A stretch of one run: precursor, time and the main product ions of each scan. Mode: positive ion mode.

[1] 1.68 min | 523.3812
dominant [> 50 %]: 184.0727
major [15–50 %]: 185.0759,505.3493
minor [4–15 %]: 104.1069,124.9993
trace [≤ 4 %]: 86.0971,105.1104,340.2936,521.6942

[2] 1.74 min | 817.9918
dominant [> 50 %]: 518.3200,544.3353
major [15–50 %]: 104.1063,459.2494,485.2529,485.2749,519.3187,544.3691,545.3463,787.5233,800.5207
minor [4–15 %]: 465.7336,518.3444,528.3666,607.8466,655.1213,757.9238

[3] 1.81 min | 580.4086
dominant [> 50 %]: 522.3535
major [15–50 %]: 184.0724
minor [4–15 %]: 439.7507,440.2462,504.3451
trace [≤ 4 %]: 104.1060,388.6921,504.3241,520.7010

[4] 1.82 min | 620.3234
dominant [> 50 %]: 620.3175
minor [4–15 %]: 184.0731,504.2752,560.2970
trace [≤ 4 %]: 104.1067,162.9462,236.9816,321.2072,445.1902,445.2084,457.1954,501.2248,544.3385,560.2231

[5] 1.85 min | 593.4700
dominant [> 50 %]: 575.4668,593.4756
major [15–50 %]: 533.3401,557.4535,558.4545,576.4800
minor [4–15 %]: 184.0732,278.2090,279.2357,389.3376,391.3639,401.3285,403.3449,417.3340,435.3379,461.3698,472.1721,474.2589,510.3492,510.3724,533.2254,533.2515,533.3160,539.4504,540.4388,544.3206
trace [≤ 4 %]: 177.1201,280.2363,293.2507,431.4019,435.3577,453.1490,453.2571,471.3425,521.4406,555.3540

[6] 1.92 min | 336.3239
dominant [> 50 %]: 319.2922
major [15–50 %]: 301.2849
minor [4–15 %]: 57.0706,91.0519,95.0835,109.1003,121.0982,151.1008,163.1466,165.1194,175.1496
trace [≤ 4 %]: 55.0568,83.0880,89.0576,89.0642,123.1211,137.1317,151.0892,205.1936,249.2160,253.1485

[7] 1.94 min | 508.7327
dominant [> 50 %]: 367.2641
major [15–50 %]: 100.1161,104.1073,491.4117

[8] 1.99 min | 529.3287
dominant [> 50 %]: 529.3274
minor [4–15 %]: 104.1065,492.3456,499.7883
trace [≤ 4 %]: 86.0971,162.9449,236.9811,240.0994,296.0528,316.9483,327.2872,346.0152,366.1853,389.1783,433.2018,433.2759,445.1823,445.2021,445.2200,470.2554,470.2645,489.2255,490.7787,492.2755,493.3913,511.4351,527.6511

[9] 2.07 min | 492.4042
dominant [> 50 %]: 251.1998,475.3771,492.3979
major [15–50 %]: 307.1071,363.1702,419.2325,439.3595,457.3724,475.2970
minor [4–15 %]: 149.0929,163.1105,187.1482,195.1393,223.1692,233.1885,251.0477,369.0056,433.1522
trace [≤ 4 %]: 123.1158,131.0856,137.1360,145.0966,153.0891,173.1309,181.1228,205.1593,205.2030,215.1783,341.2950,345.2763,369.2799,411.0922,421.3434,421.3658,429.3814,457.3448

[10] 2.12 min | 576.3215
dominant [> 50 %]: 576.3198
major [15–50 %]: 88.1129
minor [4–15 %]: 558.4644
trace [≤ 4 %]: 279.2367,323.2714,411.1701,412.1716,453.1951,454.1756,455.1796,456.1411,456.1658,456.1843,462.3597,475.2898,516.2250,516.3297,518.3177,531.2882,540.4550,559.3827,559.4669,574.4927

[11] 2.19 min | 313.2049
dominant [> 50 %]: 91.0550,149.0225,295.1943
major [15–50 %]: 205.0829
minor [4–15 %]: 205.0993,239.0741
trace [≤ 4 %]: 65.0410,121.0271,121.0512,156.0965,296.1520

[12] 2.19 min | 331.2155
dominant [> 50 %]: 91.0562,98.9840,149.0210,268.2695,314.1483,314.2717
major [15–50 %]: 92.0580,149.0325,150.0207,205.0820,206.0817,248.1214,252.9875,254.9955,268.2882
minor [4–15 %]: 80.9809,119.0824,174.9823,174.9953,176.9835,176.9970,211.0222,289.1715,295.1849,313.1513
trace [≤ 4 %]: 142.0781,206.0967

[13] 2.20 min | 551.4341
dominant [> 50 %]: 295.1949,551.4364
minor [4–15 %]: 313.1983,491.1306,491.2417
trace [≤ 4 %]: 378.0980,431.2122,533.4595

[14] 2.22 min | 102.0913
dominant [> 50 %]: 60.0473,102.0930
minor [4–15 %]: 60.0833
trace [≤ 4 %]: 58.0691,74.0972

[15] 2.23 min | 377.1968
dominant [> 50 %]: 295.1922,377.1938
major [15–50 %]: 256.9597
minor [4–15 %]: 98.9725,256.9890,321.0280,336.2241,359.3353
trace [≤ 4 %]: 336.1769,336.2040

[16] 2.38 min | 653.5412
dominant [> 50 %]: 653.5461
minor [4–15 %]: 59.0655,321.2107,371.2340,524.3775,593.3906,636.2840
trace [≤ 4 %]: 104.1053,184.0712,185.0731,186.0816,259.1633,373.1671,477.3637,487.2798,506.3562,636.2996

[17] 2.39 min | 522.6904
dominant [> 50 %]: 184.0690,460.2181,492.2888
major [15–50 %]: 104.1082,184.0838,459.2302,486.3956,504.3291,504.3543

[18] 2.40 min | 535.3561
dominant [> 50 %]: 535.3503
major [15–50 %]: 506.3623,524.3693
minor [4–15 %]: 490.2964,490.3178,505.8127,517.4583
trace [≤ 4 %]: 86.0992,104.1055,184.0692,184.0826,240.0967,244.9477,251.0467,330.0208,341.3092,419.2392,475.2825,487.2676,487.8052,490.3569,506.3883,526.3626

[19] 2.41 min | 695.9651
dominant [> 50 %]: 554.8318
major [15–50 %]: 104.1079,554.3304,555.3409,695.9558
minor [4–15 %]: 262.0764,263.1033,553.0781,554.3758,605.1929,635.4691
trace [≤ 4 %]: 184.0778,203.0054,606.1711,664.2847

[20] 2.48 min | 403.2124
dominant [> 50 %]: 403.2119
minor [4–15 %]: 321.2048
trace [≤ 4 %]: 86.0947,119.0863,342.9530,345.2245,361.2068,362.2242,385.3348

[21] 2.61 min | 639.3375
dominant [> 50 %]: 583.2479
major [15–50 %]: 527.1851,582.2448
minor [4–15 %]: 337.0208,338.0273,394.0842,395.0921,470.1204,471.1212,526.1781
trace [≤ 4 %]: 339.0240,393.0787,525.1719,637.2714

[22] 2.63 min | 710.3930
dominant [> 50 %]: 710.3930
major [15–50 %]: 637.3055
minor [4–15 %]: 74.0972,581.2405
trace [≤ 4 %]: 74.0696,393.0861,525.1663,562.3615,637.2787,674.4166

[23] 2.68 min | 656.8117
dominant [> 50 %]: 637.3005,639.3076
major [15–50 %]: 581.2409,583.2468,640.3146,656.8094
minor [4–15 %]: 525.1826,527.1848,582.2443,584.2457,638.3010,654.3255
trace [≤ 4 %]: 239.0412,337.0250,338.0290,339.0225,393.0863,394.0887,395.0940,469.1240,471.1290,526.1783,526.2006,648.2847

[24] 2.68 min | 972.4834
dominant [> 50 %]: 637.3019
major [15–50 %]: 581.2388,654.3272,972.4789
minor [4–15 %]: 638.3066
trace [≤ 4 %]: 525.1746,655.3361

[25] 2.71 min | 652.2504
dominant [> 50 %]: 184.0676,581.2391
major [15–50 %]: 337.0396,637.3052
minor [4–15 %]: 371.1929,592.4346

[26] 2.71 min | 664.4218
dominant [> 50 %]: 664.4163
major [15–50 %]: 184.0717
minor [4–15 %]: 344.3036,552.2555,554.2478
trace [≤ 4 %]: 124.9974,346.2992,604.3912,646.4873

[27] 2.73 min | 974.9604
dominant [> 50 %]: 637.3017,659.2849
major [15–50 %]: 581.2498
minor [4–15 %]: 581.2217,654.2964
trace [≤ 4 %]: 337.3104,581.2728,654.3163

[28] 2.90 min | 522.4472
dominant [> 50 %]: 505.4229,522.4444
major [15–50 %]: 184.0721,469.4038,487.4015
minor [4–15 %]: 261.1818,349.3015,451.3976,487.4286
trace [≤ 4 %]: 81.0696,104.1076,119.0870,133.1025,135.1138,149.1000,159.1196,173.1340,213.1608,223.1585,233.2247,237.1847,273.1799,273.2114,333.2672,333.2775,343.3004,357.2726,381.3296,389.3394,403.3903,407.3061,421.3501,468.4001,469.4413,504.3447,505.2596

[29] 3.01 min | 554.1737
dominant [> 50 %]: 355.0720,371.1030
major [15–50 %]: 223.0636,266.9977,281.0515,537.1597,554.1672
minor [4–15 %]: 207.0325,297.0845,341.0141
trace [≤ 4 %]: 73.0465,73.0539,265.0222,281.0682,282.1026,297.0693,407.8951,429.0970,443.3349,445.1243,503.0944,503.1149,518.3648,519.1508,537.4291,537.4651

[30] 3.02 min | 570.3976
dominant [> 50 %]: 377.3418
major [15–50 %]: 517.3494,570.3976
minor [4–15 %]: 401.3375,443.3518,499.3369,517.4719,535.4687,553.3701,553.4771
trace [≤ 4 %]: 419.3425,419.3606,442.3305,442.3761,466.2921,473.3521,481.4502,499.4387,499.4666,510.2043,517.4435,526.1707,535.3583,553.4539

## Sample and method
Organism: Homo sapiens
Run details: material: plasma
Title: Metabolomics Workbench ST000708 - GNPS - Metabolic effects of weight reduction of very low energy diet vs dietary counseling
